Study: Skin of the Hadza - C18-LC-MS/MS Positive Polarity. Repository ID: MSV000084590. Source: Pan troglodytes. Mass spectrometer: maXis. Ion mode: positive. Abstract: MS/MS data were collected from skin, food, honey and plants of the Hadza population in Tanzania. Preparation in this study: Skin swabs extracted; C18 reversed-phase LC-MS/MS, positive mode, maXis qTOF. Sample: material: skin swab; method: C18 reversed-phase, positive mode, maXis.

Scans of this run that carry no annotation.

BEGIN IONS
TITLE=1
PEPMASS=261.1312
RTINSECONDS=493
175.0170 27
179.1016 26
184.0956 11
203.1227 21
205.0997 21
229.2114 2
238.8710 19
239.1476 2
239.8922 4
248.8177 2
261.1315 100
END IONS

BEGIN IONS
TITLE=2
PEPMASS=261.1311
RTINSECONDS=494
130.0798 7
162.1003 17
186.1081 14
192.1450 23
200.2006 2
203.1851 12
229.0881 22
237.9102 18
248.1095 12
249.7909 15
261.1316 100
END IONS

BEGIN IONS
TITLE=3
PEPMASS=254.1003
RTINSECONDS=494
101.0567 40
107.9726 29
139.0947 42
162.9976 49
172.0943 78
173.1049 32
174.1633 5
184.8869 22
193.1744 30
194.0720 30
198.0600 50
213.1061 31
225.0705 28
231.9043 30
239.1440 34
254.0994 100
END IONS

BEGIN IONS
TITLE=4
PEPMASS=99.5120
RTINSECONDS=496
88.0086 100
89.0018 90
97.0086 99
END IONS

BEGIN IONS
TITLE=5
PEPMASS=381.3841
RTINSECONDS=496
95.0838 28
122.1084 50
124.1114 36
125.0923 36
125.1301 33
135.1117 44
149.1343 29
227.2592 38
236.2388 35
239.0862 36
243.1242 31
243.9402 35
250.0864 41
250.2499 29
275.9576 41
281.1439 46
287.1057 32
311.0837 35
317.2896 41
334.3344 31
337.3204 47
338.3445 100
349.2418 44
351.1095 31
352.3399 29
379.3611 68
379.3929 28
381.3867 85
END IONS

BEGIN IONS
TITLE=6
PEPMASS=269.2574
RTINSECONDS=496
105.0691 45
126.9022 5
138.0252 58
163.1728 36
168.9940 64
186.1143 49
187.1131 81
201.1244 48
210.0005 35
210.1272 54
221.9022 33
229.1092 57
264.7843 5
269.2582 100
END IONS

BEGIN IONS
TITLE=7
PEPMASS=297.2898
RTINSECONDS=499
98.0968 22
156.9503 20
184.8887 19
184.9086 10
193.1938 20
209.9285 2
224.0755 4
233.8979 15
243.2173 20
245.8849 24
251.2354 7
252.1217 24
254.1588 16
257.2427 35
270.1657 21
275.2679 13
297.2887 100
END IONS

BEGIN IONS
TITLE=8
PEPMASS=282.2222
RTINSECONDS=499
82.9921 50
83.0211 25
125.1257 8
166.0989 33
169.1311 44
185.2061 37
193.8659 30
199.0014 30
201.9063 33
211.0795 26
211.1199 41
211.1386 27
211.1806 30
223.0826 29
238.1312 46
265.1339 25
265.1695 23
268.8308 4
282.2215 100
END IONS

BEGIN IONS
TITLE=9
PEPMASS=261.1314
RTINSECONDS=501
97.0657 20
147.1116 10
176.1184 13
183.9664 12
220.8641 13
232.1317 11
245.1031 11
247.1743 2
261.1347 100
END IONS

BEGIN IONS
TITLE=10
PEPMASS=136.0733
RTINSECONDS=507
95.0471 39
127.0301 33
136.0741 100
END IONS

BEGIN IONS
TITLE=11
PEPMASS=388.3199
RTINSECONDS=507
123.0397 26
133.0859 22
136.0727 33
187.0835 36
188.0283 32
191.0666 28
228.0005 28
255.1205 20
263.2309 24
269.1801 16
277.1186 29
281.2544 19
286.0998 17
305.1654 41
305.3183 35
306.2535 30
329.2433 39
329.3154 24
329.6727 8
340.3345 33
343.3266 28
345.0602 27
348.2363 43
349.2647 28
350.3431 26
371.2144 25
386.2930 42
388.3173 100
END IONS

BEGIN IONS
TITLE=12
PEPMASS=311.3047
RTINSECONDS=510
95.0819 21
107.9665 23
129.1023 20
135.0412 36
139.1090 25
139.8839 2
161.0959 100
172.0891 5
178.0499 15
184.8866 17
185.0656 33
189.0055 12
194.9417 23
211.2530 24
221.1952 2
223.1422 15
226.0861 16
239.1542 17
252.0746 19
257.9736 22
264.8493 29
265.3155 2
267.1386 21
282.8336 16
289.2797 25
309.1317 13
309.2867 25
311.3087 45
END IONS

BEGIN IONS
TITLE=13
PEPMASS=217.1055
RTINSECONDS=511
116.9742 29
124.0981 6
149.0299 9
151.9518 23
157.0672 26
158.0830 28
195.0885 3
217.1046 100
END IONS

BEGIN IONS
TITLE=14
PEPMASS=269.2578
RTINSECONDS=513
86.8837 21
109.8920 2
119.9974 15
138.9072 18
140.0271 2
143.1166 16
167.1073 15
172.0965 10
182.8998 18
185.0843 14
186.1108 19
187.1130 11
226.2502 16
269.2605 100
END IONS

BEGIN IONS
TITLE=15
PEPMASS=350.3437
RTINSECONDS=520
97.1002 8
99.1159 6
125.1040 7
127.1089 6
175.1494 7
191.1797 9
193.1614 8
207.2131 6
208.2045 6
213.2000 9
230.1526 8
233.0906 7
235.1349 6
236.0779 6
236.2429 7
247.2438 7
251.2395 9
263.2573 6
283.2793 6
291.1162 6
303.3096 12
304.2603 8
309.1664 7
321.3125 11
321.3410 8
332.3357 6
348.1592 6
350.3441 100
END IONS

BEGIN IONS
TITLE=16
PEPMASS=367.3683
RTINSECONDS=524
80.9476 20
119.8542 35
121.1112 26
123.1149 24
137.1302 27
138.1238 24
155.0783 21
156.1174 22
172.0973 23
177.1706 31
180.1709 18
185.0444 19
230.9797 26
234.2089 18
293.3047 26
307.2918 19
320.3437 23
322.2753 20
324.3250 30
324.3689 23
332.2522 29
345.3416 27
351.3269 22
352.1360 22
365.1451 33
365.2808 26
365.3450 24
367.3689 100
END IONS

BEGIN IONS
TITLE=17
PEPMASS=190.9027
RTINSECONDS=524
80.9458 61
150.1027 92
164.1119 100
164.9203 88
169.9445 71
173.0663 57
174.1141 67
188.9403 43
END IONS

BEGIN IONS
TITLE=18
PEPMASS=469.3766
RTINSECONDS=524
85.1031 84
104.9758 100
175.1177 55
195.1143 51
196.0791 56
208.2015 60
209.1435 75
212.0721 47
239.1455 74
287.1775 60
294.8867 52
333.1370 49
344.8910 51
354.8123 49
369.8855 60
377.2480 64
398.7460 62
404.1317 49
421.3497 48
426.1709 53
429.2877 67
452.2641 82
463.4610 51
466.2730 58
466.3932 63
466.5221 60
467.3512 55
467.4071 55
END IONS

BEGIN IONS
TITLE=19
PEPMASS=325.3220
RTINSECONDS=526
90.9748 9
107.0864 8
111.1192 7
120.9865 5
123.0796 10
126.9676 4
128.1487 7
158.9672 7
159.0374 8
166.1635 7
181.9016 7
199.0665 9
211.0714 7
242.1402 8
264.2645 6
266.0873 6
266.1295 3
281.2982 7
282.3119 9
283.3259 7
284.1028 2
284.3073 8
284.9144 5
285.2763 10
297.2882 5
323.3230 7
325.3224 100
END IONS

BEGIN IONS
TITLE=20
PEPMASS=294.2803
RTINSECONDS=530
82.9453 33
94.9523 15
109.1018 50
133.1090 43
158.9614 63
165.9277 34
212.2051 28
226.9529 56
227.1130 15
250.2538 45
294.2823 100
END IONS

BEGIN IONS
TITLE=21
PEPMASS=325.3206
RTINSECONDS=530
83.0884 8
125.1305 9
151.1470 8
152.0380 8
154.1610 7
158.9563 12
158.9947 17
183.2098 8
189.1261 7
200.9446 6
211.2042 8
213.1823 8
215.8934 7
226.2509 9
228.0278 6
240.9659 8
244.8858 7
253.2316 6
261.8967 8
262.1066 11
269.1249 6
279.0684 6
280.3019 7
285.2835 12
311.2810 12
323.2037 13
323.3073 6
325.3216 100
END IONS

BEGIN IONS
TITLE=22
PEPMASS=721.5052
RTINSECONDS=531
102.1030 57
115.0729 43
157.1001 51
186.1176 93
200.0494 47
226.9512 52
267.1747 69
273.1615 45
302.2120 51
313.8434 49
344.9129 65
383.1422 64
438.7896 45
439.2186 46
440.8823 49
454.7745 48
456.3149 60
475.2841 50
496.2594 55
503.2975 49
553.8818 60
607.3740 69
662.1725 45
663.4423 44
679.4448 59
717.2004 46
719.5297 100
721.5112 95
END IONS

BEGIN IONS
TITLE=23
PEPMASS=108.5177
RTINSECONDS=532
99.7224 100
100.0542 74
END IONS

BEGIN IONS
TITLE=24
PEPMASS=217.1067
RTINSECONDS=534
80.9475 38
82.9416 10
90.9805 40
119.0870 10
132.0788 17
152.1238 2
173.1054 18
174.1114 16
174.1297 5
176.1293 13
177.1228 16
188.1376 16
189.1069 15
217.1048 100
END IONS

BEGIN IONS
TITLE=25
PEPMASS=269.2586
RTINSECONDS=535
97.1012 19
98.9891 13
123.1148 15
130.0621 16
158.9571 22
165.1629 12
177.9573 16
184.8848 22
186.1092 24
208.1010 20
210.9876 13
211.1301 18
225.0563 14
227.0801 21
230.8315 5
231.1548 17
250.8391 2
269.2595 100
END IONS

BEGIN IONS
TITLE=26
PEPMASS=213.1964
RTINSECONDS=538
119.0632 88
127.9597 45
134.0995 100
140.0394 82
149.0741 8
154.0796 53
155.0588 71
170.0999 70
186.0762 74
196.1152 58
END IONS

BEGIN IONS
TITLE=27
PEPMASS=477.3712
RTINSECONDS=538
82.9851 65
83.0630 87
97.0757 65
97.1012 60
137.0720 62
155.0213 66
184.8848 78
210.1538 68
216.9326 85
232.0958 72
235.1468 63
239.1239 76
247.1717 56
254.0549 66
284.9143 60
284.9378 75
297.0380 53
310.8322 100
335.2157 51
404.3912 53
419.4050 76
435.2978 65
436.4891 60
437.3743 59
462.4683 66
464.7028 56
475.3666 65
475.4035 53
END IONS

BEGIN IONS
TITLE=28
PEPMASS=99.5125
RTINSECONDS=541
90.5051 100
99.5110 92
END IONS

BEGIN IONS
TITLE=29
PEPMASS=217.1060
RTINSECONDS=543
80.9511 16
90.9767 31
158.9597 31
175.0966 22
176.9562 21
177.0832 19
187.8160 13
193.9911 17
199.0917 23
199.1478 13
217.1045 100
END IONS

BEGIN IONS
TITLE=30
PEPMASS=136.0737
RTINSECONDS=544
109.0769 18
136.0761 100
END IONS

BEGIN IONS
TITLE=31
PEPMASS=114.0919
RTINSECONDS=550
84.0645 4
96.0793 21
114.0913 100
END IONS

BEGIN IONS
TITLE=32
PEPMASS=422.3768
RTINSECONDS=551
90.9691 29
97.1051 33
101.0411 30
138.9147 48
145.1364 34
147.0540 38
149.0264 29
161.1278 30
182.1940 46
184.8896 29
210.1885 30
216.9381 33
218.9159 29
226.9531 35
227.2120 36
228.9624 33
263.1442 34
285.0621 32
323.1180 31
348.3333 36
375.3042 39
376.3242 39
377.3556 30
378.4070 30
379.3670 33
393.3393 32
405.3617 29
422.3777 100
END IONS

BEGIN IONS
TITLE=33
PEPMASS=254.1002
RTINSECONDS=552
87.0435 33
133.0884 23
172.0965 100
184.8896 34
194.1046 19
217.1193 30
220.0204 38
239.1566 29
251.1952 14
END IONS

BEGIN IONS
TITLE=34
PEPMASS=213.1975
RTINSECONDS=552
93.0708 30
96.8584 3
142.9673 24
170.0948 8
174.1140 41
176.0819 42
181.0820 3
184.1179 41
195.1281 34
213.1979 100
END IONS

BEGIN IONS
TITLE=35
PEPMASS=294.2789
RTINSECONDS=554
90.9760 66
100.0642 36
106.0274 3
107.9668 32
132.1108 32
133.0402 3
149.0207 34
154.0599 40
158.9645 42
170.0170 40
176.1136 36
179.9761 19
182.1941 23
208.1211 45
226.9535 79
227.1012 16
236.1174 22
264.7270 12
265.1412 45
294.2786 100
END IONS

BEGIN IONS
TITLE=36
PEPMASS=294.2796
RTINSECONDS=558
90.9765 51
100.1119 32
146.0384 2
152.0724 22
158.9649 23
158.9873 17
164.9152 15
165.1067 27
166.1481 10
178.0078 24
181.0553 14
200.1170 17
209.0170 24
225.0684 15
226.9540 100
226.9813 13
251.1322 33
252.2393 19
265.2528 25
279.1383 21
294.2795 92
END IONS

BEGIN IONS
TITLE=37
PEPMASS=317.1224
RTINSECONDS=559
80.9458 35
107.9668 36
123.9369 37
125.0839 34
128.9761 33
129.1071 33
148.9407 28
158.0761 17
174.0721 35
176.1532 33
183.0673 57
184.8903 28
193.0176 22
198.1223 38
203.0555 36
206.8954 30
213.1069 31
219.1719 45
220.1738 28
226.1943 26
230.8135 19
232.8932 22
237.1175 19
265.2383 44
271.1543 43
301.1436 17
315.1906 24
317.1207 100
END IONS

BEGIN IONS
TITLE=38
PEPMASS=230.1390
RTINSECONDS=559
90.9748 25
108.0453 25
115.0559 35
131.0959 44
172.0869 31
177.1600 55
183.9777 11
184.8846 39
189.1126 65
190.8993 28
202.8941 30
214.0745 49
228.1450 25
230.1415 100
END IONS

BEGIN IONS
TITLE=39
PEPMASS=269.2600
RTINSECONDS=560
100.9891 21
101.0591 43
106.9548 4
112.1170 36
132.9852 79
135.0046 45
167.0848 48
172.1051 33
202.0511 29
212.1474 32
223.0417 4
226.2499 54
228.1240 59
233.0177 34
269.2603 100
END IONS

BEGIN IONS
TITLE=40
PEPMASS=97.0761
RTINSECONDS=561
75.3315 24
97.0765 100
END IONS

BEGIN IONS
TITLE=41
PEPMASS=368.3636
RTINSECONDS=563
101.0731 66
111.1172 47
137.1326 60
158.9597 40
161.0118 44
166.0149 44
181.2239 56
193.1945 56
213.1157 60
218.9159 53
226.9574 44
233.0602 51
233.8926 51
236.8360 47
238.1473 49
254.1026 48
296.2951 43
301.0815 56
302.1139 60
303.2311 55
313.1854 71
322.8180 85
324.3201 51
324.8717 49
350.3196 100
365.4024 65
366.1477 43
366.3489 52
END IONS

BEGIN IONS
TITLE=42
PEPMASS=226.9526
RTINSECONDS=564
90.9766 100
95.0899 16
108.0536 14
114.0940 13
137.1023 14
144.0988 11
145.9639 10
158.9650 29
160.8907 5
161.9668 13
170.0923 11
176.9775 12
179.9735 20
183.9777 16
184.9904 5
187.0948 14
188.1323 11
189.1098 11
193.1613 14
196.1265 14
209.1033 12
211.1350 11
225.0923 8
END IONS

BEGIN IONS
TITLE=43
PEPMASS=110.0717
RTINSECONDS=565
78.5313 2
99.5147 22
108.5176 45
110.0724 100
END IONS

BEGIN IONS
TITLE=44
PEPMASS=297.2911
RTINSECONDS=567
97.0993 15
161.0143 10
162.0554 9
183.0458 5
184.8871 23
185.1635 14
198.0972 5
201.1590 4
210.2664 1
226.9484 10
226.9874 10
227.9589 15
240.1366 15
252.8808 13
257.1957 10
292.9882 5
295.2795 10
297.2906 100
END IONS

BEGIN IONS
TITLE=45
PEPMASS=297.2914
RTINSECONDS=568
83.0830 28
87.0472 25
88.9215 32
161.0193 30
181.0393 3
183.1158 29
184.8930 16
198.2203 27
202.8970 18
213.0954 19
238.9089 24
252.8555 29
252.8776 28
253.1053 18
253.1401 27
253.2224 29
253.2698 16
254.2865 12
255.1349 26
257.1415 28
259.1348 16
263.1540 31
269.2687 22
282.1860 20
295.2727 21
297.2900 100
END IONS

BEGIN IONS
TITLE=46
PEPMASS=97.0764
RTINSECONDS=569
85.9212 3
97.0766 100
END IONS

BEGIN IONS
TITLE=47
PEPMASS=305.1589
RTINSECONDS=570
138.9007 13
141.0979 12
147.9548 13
154.0550 6
171.1961 6
202.1161 14
239.8347 1
249.1324 7
262.2679 10
264.1613 9
301.0988 6
301.8548 5
302.3213 2
303.1377 6
303.1947 11
305.1592 100
END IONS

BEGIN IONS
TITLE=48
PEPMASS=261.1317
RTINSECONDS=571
90.9753 7
96.9231 7
135.0059 7
138.1005 4
158.9698 6
169.0980 6
175.1125 7
184.1008 5
203.1123 3
203.1321 6
203.8695 1
232.0688 6
242.1743 5
250.7512 1
251.8385 1
258.7381 1
259.1060 5
259.1316 5
259.1924 4
261.1310 100
END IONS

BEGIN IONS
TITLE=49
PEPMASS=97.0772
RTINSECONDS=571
97.0766 100
END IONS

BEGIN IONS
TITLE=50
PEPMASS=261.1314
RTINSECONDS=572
82.9435 7
90.9758 11
96.0598 3
107.9689 7
126.0263 8
142.9008 6
144.9329 2
172.1104 8
184.1072 5
208.1327 3
214.7471 5
219.1367 4
226.7628 7
238.0063 6
244.1289 5
259.0964 1
259.3268 2
261.1318 100
END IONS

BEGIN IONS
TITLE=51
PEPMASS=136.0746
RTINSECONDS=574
81.9542 8
109.0770 100
121.0763 77
END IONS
